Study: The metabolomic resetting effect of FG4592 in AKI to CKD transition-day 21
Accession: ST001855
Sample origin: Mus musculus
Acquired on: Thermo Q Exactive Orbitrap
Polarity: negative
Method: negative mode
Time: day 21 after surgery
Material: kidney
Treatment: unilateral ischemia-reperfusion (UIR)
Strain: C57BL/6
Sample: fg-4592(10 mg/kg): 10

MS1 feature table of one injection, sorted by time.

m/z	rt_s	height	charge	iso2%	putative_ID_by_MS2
584.807	91	1.2e6	-	-
568.833	91	1.2e6	-	-
206.103	91	8.1e5	-	-	C8H16NO5-
552.859	91	8.0e5	-	-
151.060	91	7.3e5	-	-
366.109	91	6.9e5	-	-
320.901	91	6.3e5	-	-
167.020	94	1.3e7	1	-	C5H4N4O3 [M-H]-
139.983	94	6.2e6	-	-
131.081	94	1.9e6	1	-	C5H11N2O2-
241.092	94	1.7e6	1	-
257.066	94	9.9e5	-	-
154.061	96	3.5e7	1	-
88.039	96	3.2e6	-	-
198.049	96	3.0e6	-	-
189.057	96	1.2e6	-	-
166.017	96	9.4e5	-	-
195.050	96	7.0e5	-	-
116.034	96	6.8e5	-	-
173.103	97	1.0e7	1	-	C6H13N4O2-
114.055	97	2.9e6	-	-
160.060	97	2.4e6	-	-
375.153	97	1.6e6	1	-
175.017	97	1.1e6	-	-
130.050	99	7.1e6	-	-
351.141	99	1.8e6	-	-
192.033	99	9.1e5	-	-
256.059	99	9.0e5	-	-
148.006	100	2.7e6	-	-
209.066	100	9.4e5	-	-
145.049	103	1.0e7	1	-	C6H9O4-
173.092	103	2.3e6	-	-
168.077	103	2.1e6	1	-	C7H10N3O2-
222.098	103	1.2e6	1	-	C8H16NO6-
194.103	105	4.8e6	1	-
178.017	105	2.5e6	1	-	C5H8NO4S-
112.039	106	2.1e6	-	-
139.050	106	1.4e6	-	-	C6H7N2O2-
193.035	106	1.2e6	1	-
346.056	106	7.9e5	-	-	C10H13N5O7P-
